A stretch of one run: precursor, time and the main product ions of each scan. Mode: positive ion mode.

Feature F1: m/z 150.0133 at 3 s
large, >15%: [105.0308]
small, <15%: [95.0454 / 106.0385 / 134.9393]

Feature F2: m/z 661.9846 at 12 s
large, >15%: [122.9204 / 659.9854]
small, <15%: [242.9262 / 258.8976 / 274.9606 / 281.9870 / 305.9023 / 394.8801 / 522.8972 / 527.1401]

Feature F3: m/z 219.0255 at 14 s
large, >15%: [219.0258]
small, <15%: [136.0508 / 138.0568 / 148.0591 / 154.0848 / 158.1167 / 160.0602 / 162.0710 / 180.0352 / 200.0997]

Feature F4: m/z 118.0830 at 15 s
large, >15%: [100.0705 / 101.0557 / 118.0830]
small, <15%: [83.0431 / 100.0236 / 100.0504 / 102.0640 / 116.0604]

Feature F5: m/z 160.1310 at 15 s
large, >15%: [160.1311]
small, <15%: [101.0549 / 103.0358 / 113.9706 / 114.0518 / 115.9910 / 119.0153 / 130.9838 / 142.0851 / 149.0152]

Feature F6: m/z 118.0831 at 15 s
large, >15%: [100.0737 / 101.0550 / 118.0834]
small, <15%: [83.0433 / 101.0188 / 102.0622]

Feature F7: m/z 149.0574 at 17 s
large, >15%: [84.0426 / 130.0468 / 149.0572]
small, <15%: [102.0502 / 103.0322 / 104.0503 / 105.0292 / 112.0336 / 131.0504 / 139.0153]

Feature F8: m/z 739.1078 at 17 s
large, >15%: [100.0752 / 118.0828 / 622.0244]
small, <15%: [119.0833 / 196.0598 / 360.1441 / 513.1784 / 559.4050 / 623.0331 / 643.9985]

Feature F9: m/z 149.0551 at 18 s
large, >15%: [130.0480 / 149.0583]
small, <15%: [84.0402 / 85.0423 / 98.9983 / 102.0502 / 104.0561 / 121.0081 / 131.9982 / 134.0067]

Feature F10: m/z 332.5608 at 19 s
large, >15%: [123.0523 / 136.0574 / 149.0579]
small, <15%: [80.0473 / 150.0597 / 232.0783 / 275.9266 / 289.0210 / 296.6921 / 298.0549]

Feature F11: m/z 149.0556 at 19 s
large, >15%: [130.0448 / 149.0573]
small, <15%: [84.0418 / 104.0445 / 105.0290 / 105.9557 / 106.9911 / 125.0006 / 133.0319 / 137.0240]

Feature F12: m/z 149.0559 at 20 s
large, >15%: [105.0276 / 130.0479 / 149.0558]
small, <15%: [84.0410 / 84.9565 / 93.0158 / 102.0503 / 131.0505 / 132.0000 / 132.0602]

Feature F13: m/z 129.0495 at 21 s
large, >15%: [129.0505]
small, <15%: [101.0542]

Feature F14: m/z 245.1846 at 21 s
large, >15%: [245.1867]
small, <15%: [113.0225 / 113.0386 / 146.0478 / 156.9732 / 167.0776 / 174.9852 / 176.0023 / 192.9993 / 221.0062]

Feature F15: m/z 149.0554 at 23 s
large, >15%: [130.0493 / 149.0574]
small, <15%: [87.0428 / 105.0297 / 126.0217 / 131.0599 / 132.0005 / 135.0082 / 137.0241 / 145.9981]

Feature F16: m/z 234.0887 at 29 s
large, >15%: [100.0488 / 107.0046 / 107.0436 / 127.0481 / 140.0464 / 189.0531 / 191.0748 / 195.0514 / 207.0542 / 211.9383]

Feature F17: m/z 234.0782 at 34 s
large, >15%: [124.0851 / 127.0634 / 177.0722 / 186.0612 / 190.9847 / 207.1587 / 211.9356 / 218.0694 / 219.8465 / 229.9885]

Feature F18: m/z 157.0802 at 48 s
large, >15%: [157.0822]
small, <15%: [104.9864 / 106.9866 / 116.9733 / 117.9348 / 133.9775 / 142.0453 / 142.9796 / 146.9635 / 148.0174]

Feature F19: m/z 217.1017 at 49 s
large, >15%: [105.0298 / 217.1028]
small, <15%: [172.9436 / 177.0951 / 193.0011 / 195.0484 / 196.1057 / 207.1319 / 209.0314 / 215.0299]

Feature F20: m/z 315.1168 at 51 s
large, >15%: [149.0576 / 150.0610]
small, <15%: [105.0279 / 116.0673 / 136.9258 / 198.0269 / 266.8790 / 285.8578 / 286.8778 / 308.9372]

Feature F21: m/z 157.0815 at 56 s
large, >15%: [157.0822]
small, <15%: [106.9891 / 114.9572 / 115.9472 / 124.9993 / 126.9869 / 133.9721 / 142.9769 / 152.9921]

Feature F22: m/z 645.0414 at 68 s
large, >15%: [150.0646 / 344.0578 / 461.9829 / 517.7431 / 551.4206 / 573.0027 / 584.8601 / 610.9097]

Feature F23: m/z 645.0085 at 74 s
large, >15%: [149.0571 / 237.0775 / 328.0934 / 373.0673 / 437.5261 / 495.2226 / 567.9174 / 599.1442 / 606.5903 / 645.0153]

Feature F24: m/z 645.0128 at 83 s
large, >15%: [312.2389 / 365.1403 / 402.3813 / 471.0757 / 474.9625 / 482.9070 / 588.4910 / 590.6834 / 600.9086 / 645.0106]

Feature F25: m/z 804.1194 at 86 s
large, >15%: [181.0810 / 183.0992 / 644.0050]
small, <15%: [184.1015 / 396.8562 / 456.8610 / 596.5695 / 597.0118 / 675.9579 / 785.6740]

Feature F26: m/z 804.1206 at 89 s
large, >15%: [183.0993 / 644.0146]
small, <15%: [184.0990 / 351.9496 / 520.0092 / 569.9793 / 576.9882 / 656.5325 / 693.3088 / 732.7309]

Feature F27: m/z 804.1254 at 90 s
large, >15%: [183.0974 / 184.0987 / 644.0109]
small, <15%: [183.0081 / 411.1327 / 487.5695 / 507.0439 / 557.2734 / 631.9929 / 699.9382]

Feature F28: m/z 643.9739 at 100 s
large, >15%: [268.9797 / 277.2912 / 337.1087 / 400.8935 / 412.8801 / 474.9538 / 554.8209 / 602.0139 / 602.0471 / 640.9891]

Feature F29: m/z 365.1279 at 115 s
large, >15%: [163.0472 / 183.9155 / 238.1127 / 259.0636 / 262.8818 / 288.9993 / 296.9826 / 301.0765 / 303.1468 / 328.9764]

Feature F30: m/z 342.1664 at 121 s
large, >15%: [163.0729 / 342.1644]
small, <15%: [161.0123 / 163.0324 / 164.0807 / 180.0517 / 214.1065 / 214.1328 / 263.9935 / 283.2752]

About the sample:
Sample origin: Homo sapiens
Mass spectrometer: maXis
Material: feces
Clinical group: healthy
Data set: DrugMetabolism
